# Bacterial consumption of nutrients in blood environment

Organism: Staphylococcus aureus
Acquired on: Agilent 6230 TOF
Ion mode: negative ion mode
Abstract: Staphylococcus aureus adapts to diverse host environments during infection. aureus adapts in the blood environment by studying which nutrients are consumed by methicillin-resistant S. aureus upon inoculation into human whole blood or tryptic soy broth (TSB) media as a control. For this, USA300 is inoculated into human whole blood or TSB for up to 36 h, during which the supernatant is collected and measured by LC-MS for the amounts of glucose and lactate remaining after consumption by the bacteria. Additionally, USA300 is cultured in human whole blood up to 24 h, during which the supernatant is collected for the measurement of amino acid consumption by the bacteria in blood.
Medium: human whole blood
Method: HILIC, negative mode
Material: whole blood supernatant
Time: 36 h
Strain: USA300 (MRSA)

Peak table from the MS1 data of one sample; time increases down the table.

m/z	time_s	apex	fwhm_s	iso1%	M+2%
242.937	244	7.8e3	40	-	-
284.040	244	7.0e3	7	-	-
259.028	244	6.9e3	18	-	-
179.051	244	6.7e3	10	-	-
852.572	245	2.7e4	20	54	-
1094.474	245	1.5e4	12	66	42
824.545	245	1.0e4	17	53	-
962.524	245	8.3e3	27	-	-
187.007	245	7.9e3	12	-	-
223.041	245	6.9e3	17	-	-
188.997	245	6.6e3	8	-	-
225.052	245	6.6e3	5	-	-
158.988	246	2.2e4	50	-	-
197.955	246	1.7e4	9	-	-
599.522	246	1.7e4	68	-	-
278.113	246	1.6e4	34	-	-
221.904	246	1.1e4	20	-	-
1116.452	246	1.1e4	10	55	45
378.917	246	1.0e4	175	-	-
485.148	246	9.8e3	35	-	-
189.857	246	8.0e3	52	-	-
976.516	246	7.1e3	18	-	-
876.511	246	6.6e3	11	-	-
416.881	246	6.5e3	14	-	-
282.982	247	3.7e4	20	-	-
254.949	247	2.1e4	9	-	-
348.168	247	1.9e4	34	-	-
843.547	247	1.3e4	21	75	-
368.912	247	1.1e4	12	-	-
168.990	247	9.5e3	27	-	-
418.109	247	8.3e3	18	-	-
350.157	247	8.2e3	16	-	-
218.957	247	7.8e3	10	-	-
884.519	248	1.1e4	19	56	-
936.495	248	8.1e3	20	-	-
567.114	248	6.6e3	62	-	-
816.530	249	3.9e4	18	54	63
323.082	249	1.5e4	10	-	-
266.987	249	9.4e3	6	-	-
90.147	249	6.6e3	21	-	-
874.495	249	6.5e3	12	-	-
878.534	250	2.3e4	19	54	-
894.546	250	2.1e4	20	60	-
328.185	250	1.5e4	11	-	-
270.054	250	8.2e3	4	-	-
90.151	250	6.7e3	9	-	-
288.033	251	1.5e4	8	-	-
364.163	251	1.5e4	15	-	-
325.114	251	1.4e4	10	-	-
391.182	251	1.2e4	6	-	-
224.041	251	1.1e4	44	-	-
487.137	251	8.6e3	35	-	-
231.987	251	8.2e3	5	-	-
946.522	251	7.9e3	21	-	-
503.144	251	7.8e3	55	-	-
473.129	251	7.8e3	37	-	-
132.013	251	7.6e3	8	-	-
302.066	251	7.2e3	14	-	-
201.045	251	7.0e3	6	-	-
883.147	252	1.3e4	14	-	-
217.024	252	8.9e3	6	-	-
183.009	252	7.0e3	16	-	-
361.002	253	2.1e4	9	-	-
375.186	253	9.3e3	27	-	-
886.529	253	7.9e3	27	-	-
665.214	254	3.0e4	14	35	-
769.177	254	2.3e4	14	33	45
728.209	254	2.1e4	10	29	-
309.057	254	1.7e4	10	-	-
821.148	254	1.7e4	12	32	49
831.177	254	1.4e4	12	-	-
847.193	254	1.2e4	13	-	-
437.010	254	1.2e4	11	-	-
896.560	254	9.7e3	26	-	-
458.992	254	9.7e3	12	-	-
243.034	254	9.5e3	36	-	-
880.551	254	8.9e3	27	-	-
905.137	254	8.2e3	13	-	-
442.226	254	7.7e3	11	-	-
879.107	254	7.3e3	10	-	-
326.037	254	7.0e3	12	-	-
941.107	254	6.8e3	11	-	-
853.158	254	6.7e3	12	-	-
317.033	254	6.6e3	20	-	-
759.149	255	1.3e4	14	34	84
843.129	255	6.7e3	11	-	-
174.964	256	9.2e3	7	-	-
837.165	256	8.9e3	13	-	-
173.046	256	8.2e3	9	-	-
294.080	256	8.1e3	24	-	-
952.508	256	6.5e3	26	-	-
828.571	257	3.5e4	25	47	-
358.196	257	1.6e4	9	-	-
89.024	257	1.5e4	66	-	-
342.997	257	7.2e3	8	-	-
236.017	258	1.5e4	7	-	-
280.099	258	1.2e4	9	-	-
800.543	258	1.1e4	23	61	-
173.008	258	8.6e3	5	-	-
375.180	258	8.1e3	7	-	-
297.076	258	6.9e3	7	-	-
253.043	259	2.1e4	13	-	-
187.009	259	8.6e3	41	-	-
280.060	260	1.8e4	7	-	-
819.542	260	1.2e4	34	78	-
217.042	261	1.1e4	10	-	-
329.961	261	1.0e4	38	-	-
331.958	261	9.6e3	33	-	-
293.919	262	2.3e4	21	-	-
377.087	262	9.7e3	33	-	-
344.985	262	9.0e3	8	-	-
147.973	262	6.8e3	21	-	-
127.986	262	6.6e3	61	-	-
209.989	263	2.6e4	8	-	-
119.946	263	2.2e4	53	-	-
307.994	263	9.3e3	29	-	-
272.039	264	1.6e4	11	-	-
236.922	264	1.4e4	35	-	-
344.989	264	1.0e4	10	-	-
121.944	264	9.8e3	50	-	-
938.522	264	9.6e3	31	-	-
216.023	264	8.0e3	17	-	-
257.931	264	7.8e3	11	-	-
189.000	264	7.1e3	9	-	-
291.936	265	2.6e4	16	-	-
295.046	265	2.3e4	4	-	-
159.063	265	9.0e3	51	-	-
342.993	265	8.7e3	12	-	-
268.908	265	7.8e3	19	-	-
186.009	266	1.7e4	9	-	-
204.971	266	1.4e4	38	-	-
283.949	266	1.2e4	12	-	-
274.030	266	9.2e3	5	-	-
381.900	266	8.0e3	54	-	-
830.583	266	7.8e3	29	-	-
300.924	266	7.2e3	22	-	-
928.507	266	6.7e3	13	-	-
271.065	266	6.4e3	11	-	-
792.529	267	3.0e4	19	49	47
870.547	267	2.3e4	19	48	22
220.953	267	2.1e4	38	-	-
854.559	267	1.7e4	17	63	-
364.159	267	1.3e4	11	-	-
295.905	267	1.1e4	25	-	-
371.913	267	1.0e4	25	-	-
860.518	267	9.9e3	18	56	61
99.970	267	9.4e3	53	-	-
289.137	267	9.3e3	13	-	-
414.897	267	8.4e3	18	-	-
243.030	267	7.8e3	7	-	-
129.976	267	7.2e3	32	-	-
358.881	267	7.1e3	24	-	-
259.918	267	6.5e3	22	-	-
197.960	268	2.8e4	29	-	-
238.928	268	2.1e4	26	-	-
285.933	268	1.5e4	25	-	-
326.122	268	1.4e4	6	-	-
337.926	268	1.1e4	17	-	-
224.045	268	1.0e4	26	-	-
162.963	268	7.2e3	25	-	-
225.947	268	6.7e3	12	-	-
254.954	269	3.3e4	18	-	-
318.917	269	1.3e4	54	-	-
111.887	269	1.2e4	10	-	-
379.001	269	8.5e3	8	-	-
257.041	269	7.0e3	9	-	-
223.042	269	6.8e3	9	-	-
270.948	270	2.8e4	14	-	-
264.973	270	1.1e4	15	-	-
350.915	270	1.1e4	10	-	-
416.891	270	1.0e4	25	-	-
289.945	270	9.8e3	11	-	-
284.023	270	9.5e3	9	-	-
362.967	270	7.6e3	11	-	-
254.025	270	7.0e3	11	-	-
317.921	271	4.0e4	59	-	-
235.957	271	2.9e4	21	-	-
389.123	271	2.6e4	12	-	-
356.898	271	2.3e4	49	-	-
327.033	271	1.7e4	9	-	-
299.929	271	1.6e4	59	-	-
186.003	271	1.5e4	15	-	-
804.567	271	1.5e4	23	-	-
289.055	271	1.1e4	9	-	-
350.907	271	1.0e4	10	-	-
353.919	271	1.0e4	14	-	-
148.968	271	8.4e3	47	-	-
519.163	271	7.6e3	14	-	-
539.140	271	7.4e3	8	-	-
549.159	271	6.9e3	6	-	-
255.029	272	3.9e4	23	-	-
362.101	272	3.8e4	13	22	42
145.977	272	3.6e4	60	-	-
275.941	272	3.3e4	29	-	-
316.082	272	2.2e4	9	-	-
173.015	272	1.4e4	9	-	-
291.991	272	1.2e4	57	-	-
291.939	273	2.7e4	8	-	-
334.923	273	2.3e4	13	-	-
326.116	273	1.5e4	6	-	-
270.056	273	1.2e4	12	-	-
346.072	273	1.2e4	13	-	-
432.889	273	9.8e3	14	-	-
378.095	273	7.5e3	6	-	-
308.098	274	2.0e4	17	-	-
355.915	274	2.0e4	42	-	-
295.903	274	1.2e4	6	-	-
286.139	274	1.0e4	20	-	-
341.047	274	8.8e3	9	-	-
157.008	274	8.1e3	19	-	-
333.067	274	7.6e3	10	-	-
650.138	275	2.1e4	11	43	38
88.004	275	9.4e3	87	-	-
190.026	275	8.5e3	6	-	-
243.034	275	8.3e3	4	-	-
353.041	275	8.0e3	9	-	-
288.057	275	7.9e3	6	-	-
390.124	275	6.8e3	9	-	-
299.049	276	3.2e4	9	-	-
252.001	276	2.1e4	4	-	-
418.088	276	1.7e4	7	-	-
174.014	276	1.6e4	8	-	-
189.990	276	1.5e4	11	-	-
889.590	276	1.3e4	8	65	-
383.030	276	1.1e4	6	-	-
407.009	276	8.8e3	5	-	-
174.074	276	8.1e3	8	-	-
310.095	276	7.0e3	12	-	-
246.023	277	3.6e4	7	-	-
307.994	277	2.0e4	5	-	-
396.113	277	1.6e4	6	-	-
306.019	277	1.6e4	7	-	-
345.005	277	1.2e4	6	-	-
111.887	277	1.0e4	10	-	-
373.092	277	9.1e3	12	-	-
193.023	277	9.1e3	6	-	-
225.013	277	9.1e3	11	-	-
248.047	277	8.5e3	29	-	-
339.041	277	8.5e3	7	-	-
90.152	277	8.0e3	12	-	-
503.145	277	7.2e3	14	-	-
111.014	277	7.0e3	5	-	-
88.040	278	2.7e4	9	-	-
137.033	278	2.7e4	25	-	-
235.961	278	1.9e4	5	-	-
300.063	278	1.8e4	31	-	-
201.038	278	8.3e3	18	-	-
405.013	278	7.3e3	6	-	-
855.590	278	6.6e3	5	-	-
280.102	279	2.4e4	15	-	-
425.175	279	2.3e4	6	-	-
343.099	279	1.2e4	15	-	-
411.155	279	8.8e3	6	-	-
330.114	280	4.0e4	6	-	-
314.100	280	2.8e4	5	-	-
261.074	280	2.0e4	5	-	-
425.234	280	1.7e4	9	-	-
266.077	280	1.6e4	7	-	-
364.156	280	1.5e4	11	-	-
488.232	280	1.4e4	8	-	-
278.117	280	1.1e4	6	-	-
1049.718	280	9.8e3	5	-	-
183.003	280	7.0e3	8	-	-
351.071	280	6.5e3	6	-	-
406.134	281	3.6e4	4	-	-
292.138	281	3.0e4	8	-	-
368.917	281	2.4e4	25	-	-
136.862	281	2.3e4	8	-	-
164.070	281	2.2e4	7	-	-
231.096	281	1.3e4	4	-	-
219.063	281	9.7e3	7	-	-
360.987	282	3.6e4	22	-	-
222.950	282	2.9e4	42	-	-
286.952	282	2.7e4	6	-	-
198.042	282	2.4e4	4	-	-
119.946	282	2.2e4	4	-	-
342.999	282	1.7e4	16	-	-
332.929	282	1.0e4	3	-	-
446.216	282	8.1e3	7	-	-
545.280	282	7.2e3	5	-	-
813.470	283	3.8e4	15	59	22
305.078	283	2.7e4	7	-	-
224.950	283	2.7e4	54	-	-
286.028	283	2.2e4	6	-	-
318.115	283	1.5e4	7	-	-
170.946	283	1.4e4	10	-	-
187.107	283	1.3e4	6	-	-
242.021	283	9.9e3	11	-	-
384.029	283	8.3e3	9	-	-
629.382	283	7.8e3	9	-	-
112.040	284	3.7e4	10	-	-
308.146	284	3.6e4	6	23	-
649.512	284	3.4e4	10	50	-
262.055	284	3.1e4	8	-	-
160.954	284	2.9e4	8	-	-
284.018	284	2.8e4	4	-	-
223.044	284	2.7e4	11	-	-
283.096	284	2.6e4	7	-	-
102.957	284	2.6e4	79	-	-
295.050	284	2.2e4	8	-	-
216.030	284	2.1e4	11	-	-
232.058	284	1.9e4	11	-	-
299.125	284	1.9e4	5	-	-
239.043	284	1.7e4	18	-	-
322.160	284	1.4e4	5	-	-
677.542	284	1.1e4	10	-	-
266.056	284	1.1e4	10	-	-
202.968	284	9.6e3	11	-	-
608.376	284	9.1e3	6	-	-
104.954	284	7.9e3	94	-	-
452.018	284	7.6e3	8	-	-
624.412	284	6.7e3	4	-	-
357.976	284	6.5e3	9	-	-
188.970	285	1.2e4	7	-	-
250.123	285	8.2e3	8	-	-
232.946	285	7.7e3	14	-	-
155.054	285	7.0e3	10	-	-
241.076	285	6.8e3	8	-	-
234.030	286	3.4e4	196	-	-
374.906	286	9.7e3	55	-	-
306.918	286	9.5e3	60	-	-
194.062	286	9.3e3	11	-	-
177.064	286	9.2e3	14	-	-
182.993	286	8.3e3	7	-	-
138.020	287	1.2e4	15	-	-
231.944	288	2.7e4	16	-	-
151.050	288	2.3e4	18	-	-
233.944	288	2.1e4	15	-	-
442.893	288	1.3e4	105	-	-
331.023	289	2.0e4	17	-	-
510.880	289	1.3e4	107	-	-
136.985	289	1.1e4	9	-	-
707.970	289	7.3e3	12	-	-
698.884	290	6.9e3	4	-	-
493.017	291	2.3e4	23	-	-
578.868	292	1.6e4	109	-	-
605.142	292	1.1e4	22	32	30
404.267	293	7.1e3	13	-	-
1021.697	299	1.0e4	11	-	-
549.079	300	2.5e4	21	-	-
580.867	302	7.2e3	106	-	-
726.877	302	6.4e3	94	-	-
333.020	304	1.0e4	8	-	-
176.044	304	7.4e3	6	-	-
826.852	307	3.2e4	82	-	-
962.827	307	2.8e4	79	-	-
861.849	307	1.4e4	89	-	-
1065.307	307	1.2e4	50	-	-
1155.465	307	7.5e3	48	-	-
895.343	308	1.1e4	81	-	-
827.355	308	1.1e4	82	-	-
1133.295	308	1.0e4	77	100	-
1031.317	308	1.0e4	46	-	-
1051.809	308	7.9e3	83	-	-
690.878	309	3.5e4	86	17	-
1030.814	309	2.7e4	78	-	-
929.335	309	1.2e4	81	23	-
759.369	309	1.1e4	82	-	-
747.490	309	9.3e3	41	-	-
522.914	309	7.4e3	91	-	-
915.835	309	7.0e3	84	-	-
758.865	310	3.6e4	84	-	-
894.840	310	3.1e4	81	-	-
1098.801	310	2.5e4	79	-	-
1166.789	310	2.3e4	77	-	-
963.329	310	1.2e4	82	-	-
861.348	310	1.1e4	48	-	-
793.362	310	1.1e4	83	135	-
691.382	310	1.0e4	89	-	-
1127.783	310	9.1e3	89	-	-
590.901	310	8.8e3	97	-	-
1167.291	310	8.8e3	81	-	-
1087.477	310	8.5e3	37	-	-
1178.123	310	7.3e3	41	-	-
963.828	310	7.0e3	44	-	-
1133.128	310	6.5e3	31	-	-
997.321	311	1.3e4	78	-	-
1110.135	311	8.5e3	41	-	-
1042.146	311	7.3e3	46	-	-
657.388	312	8.8e3	88	-	-
521.912	313	1.7e4	102	-	-
725.875	313	1.7e4	93	-	-
974.160	313	6.6e3	42	-	-
1019.486	314	9.2e3	34	-	-
111.879	314	6.9e3	18	-	-
881.843	314	6.8e3	83	-	-
589.900	316	1.8e4	97	-	-
1085.803	316	7.6e3	84	-	-
951.500	316	6.9e3	26	-	-
622.890	317	2.8e4	88	-	-
983.823	317	7.2e3	88	-	-
1099.804	317	7.2e3	67	-	-
725.374	318	1.1e4	86	-	-
1161.784	318	9.2e3	89	-	-
827.855	318	6.6e3	81	-	-
929.836	319	1.1e4	86	-	-
1031.817	319	6.6e3	85	-	-
1195.771	320	8.2e3	89	-	-
623.412	321	7.9e3	29	-	-
1099.304	324	1.1e4	80	-	-
